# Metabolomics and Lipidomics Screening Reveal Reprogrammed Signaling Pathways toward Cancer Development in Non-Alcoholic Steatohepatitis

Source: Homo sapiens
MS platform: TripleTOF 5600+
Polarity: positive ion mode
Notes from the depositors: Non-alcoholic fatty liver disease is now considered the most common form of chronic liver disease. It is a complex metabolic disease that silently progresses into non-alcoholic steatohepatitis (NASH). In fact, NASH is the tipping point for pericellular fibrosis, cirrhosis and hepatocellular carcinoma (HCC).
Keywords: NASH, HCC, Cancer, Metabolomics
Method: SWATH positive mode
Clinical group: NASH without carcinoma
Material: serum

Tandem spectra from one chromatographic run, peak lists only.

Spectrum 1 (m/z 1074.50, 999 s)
542.3216	34
558.2910	100
559.3054	45
582.3008	29
583.2964	19
1048.5927	39
1052.2947	26
1053.3408	20
1053.6799	26
1054.2026	20
1055.0923	28
1055.5496	26
1057.2815	34
1057.3779	23
1058.3746	23
1058.6780	23
1061.6854	27
1063.0154	26
1063.3929	22
1063.8075	36
1064.6040	30
1064.7000	27
1065.6368	20
1066.5145	45
1066.6519	17
1068.4015	17
1068.4785	23
1070.4690	23
1071.5055	52
1072.5115	32
1072.6232	20
1074.4926	35

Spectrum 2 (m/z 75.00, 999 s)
53.0029	12
53.0370	4
58.0293	2
59.0494	100
60.0471	7
61.0329	14
63.9974	2
69.0436	18
70.0665	5
72.0799	5
73.0655	6

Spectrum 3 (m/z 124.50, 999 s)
55.0568	5
58.0280	4
58.0664	43
59.0496	23
59.0727	18
60.0452	4
61.0271	4
65.0401	9
66.0452	2
67.0544	3
69.0715	4
70.0654	7
71.0578	5
72.0819	7
73.0663	14
77.0388	4
79.0551	6
80.0576	4
81.0710	8
84.0823	5
84.9643	3
91.0542	7
93.0546	3
100.0776	3
103.0535	4
104.1114	3
106.0650	3
108.0843	12
109.0747	5
111.1011	3
114.0921	9
115.0569	5
118.0877	100
119.0896	9
121.0314	13
122.0958	11

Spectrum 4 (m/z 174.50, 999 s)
57.0693	13
59.0493	13
73.0647	17
79.0560	13
84.9594	11
105.0705	19
107.0506	16
107.0788	13
112.8965	16
115.0559	12
117.0673	18
118.0759	13
121.0319	14
128.0595	12
130.0661	20
133.0656	28
134.0916	18
135.0455	66
135.0990	21
141.0721	13
143.0756	12
145.0628	31
147.0812	13
149.0252	67
152.0673	11
156.0421	13
157.1014	16
158.0988	13
158.1557	100
159.0669	13
162.1118	18
163.0410	22
170.1006	23
171.1142	25
171.1486	22
172.1110	12

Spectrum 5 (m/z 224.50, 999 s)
69.0707	16
73.0649	21
77.0365	20
91.0534	27
93.0688	41
95.0850	18
105.0332	15
119.0474	74
119.0854	15
121.0640	18
125.0914	14
129.0654	24
131.0828	22
133.0921	21
135.1150	14
145.0963	16
149.0236	100
158.0254	17
159.0648	34
165.0568	49
173.0939	15
177.0551	30
179.0809	20
205.1577	90
206.1652	17
207.1690	16
210.1044	16
213.1708	18
214.0904	28
214.1407	17
217.1040	20
217.1579	19
219.0977	14
219.1794	27
220.1839	42
222.1141	21

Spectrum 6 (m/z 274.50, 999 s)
57.0696	4
69.0706	2
95.0879	2
121.0267	3
149.0226	100
150.0261	13
158.1885	4
205.0857	7
252.2679	11
253.2676	4
256.2998	8
264.2702	9
270.3154	61
271.3193	13

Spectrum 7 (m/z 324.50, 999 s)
67.0542	3
81.0685	3
95.0842	4
111.1159	3
112.8936	5
113.0604	3
121.1003	3
135.1146	3
149.0584	5
197.0670	3
252.2681	13
253.2737	3
264.2641	8
265.2700	5
281.2433	4
282.2781	100
283.1776	4
283.2804	33
284.2847	4
293.2116	3
295.2229	3
300.2879	7
301.1332	3
301.2938	3
303.1274	3
304.2973	3
305.1978	3
312.3216	4
314.3392	9
315.3464	3
316.2832	4
317.1133	3
317.1968	3
318.2882	3
320.2927	10
322.2703	6

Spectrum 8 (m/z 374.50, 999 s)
85.0286	14
119.0505	92
120.0517	10
129.0557	12
130.0326	11
149.0246	42
171.1080	9
197.0834	14
223.2039	10
225.1582	10
237.1146	57
257.0758	8
273.2611	11
293.2250	11
301.2576	18
319.2634	23
327.2405	13
335.2773	9
337.2796	16
338.2167	16
339.2165	9
341.1010	22
352.3238	10
353.2159	12
353.2771	11
355.0928	13
355.2866	8
358.2667	9
359.1876	16
359.2924	8
365.1767	14
365.2904	18
370.3299	12
371.2315	20
371.3138	14
372.3112	100

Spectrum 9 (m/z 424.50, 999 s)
59.0615	10
147.0803	9
207.0280	8
237.1144	9
323.2679	11
341.2817	19
342.2873	7
343.0809	10
357.2761	20
363.2502	10
389.2715	9
393.2917	9
403.1467	17
403.2444	11
404.2366	9
405.2294	21
407.2158	13
407.3073	8
408.2920	11
409.1378	8
409.2200	14
409.3295	17
410.2149	12
410.3207	11
411.2513	30
412.2515	14
415.1495	33
415.2292	8
415.2981	10
416.1485	10
416.3157	100
417.1659	10
417.3227	26
419.2113	9
420.2391	16
421.2143	10

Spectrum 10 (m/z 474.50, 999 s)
104.1076	22
135.1178	22
147.0647	10
177.1286	8
184.0735	100
195.1387	31
207.0356	8
217.1205	9
337.2738	24
338.2780	8
341.0173	25
342.0195	10
369.1231	11
413.2675	8
416.3180	21
417.3240	10
429.0894	17
435.3386	7
445.1217	22
446.1177	11
449.2957	26
450.2941	10
453.1946	12
454.2856	7
456.3152	10
457.2670	10
461.2792	7
462.1564	10
463.1712	9
464.2870	62
465.3025	22
466.3164	21
469.3141	9
470.2860	7
471.2749	24
472.2829	25

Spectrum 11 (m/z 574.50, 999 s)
162.9563	8
184.0748	12
337.2738	7
409.3113	3
499.2231	29
500.2228	9
501.2224	4
507.2507	2
523.2205	11
524.2249	3
551.3028	3
554.3376	2
555.1840	17
556.1893	4
557.1800	3
557.2668	2
558.2952	100
559.2988	35
560.2942	17
561.2990	9
562.3152	3
563.3159	2
566.3225	10
567.3186	6
568.1481	3
568.3366	15
569.3378	7
570.3496	2

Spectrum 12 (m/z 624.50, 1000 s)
221.0837	21
269.2275	20
282.2764	22
287.2382	15
300.2893	13
355.0669	68
356.0688	27
357.0633	17
361.2712	70
362.2765	21
558.2909	24
585.2815	13
603.2860	76
604.3070	15
604.3541	21
606.2885	41
607.3024	25
610.1848	100
611.1806	77
611.3705	22
612.1790	55
613.1846	21
613.3368	17
613.4044	14
614.1729	14
615.4249	15
615.4631	13
616.1765	66
616.4328	15
617.1698	34
617.4596	23
619.2929	14
619.4681	35
620.4879	13
621.3093	20
622.3262	13
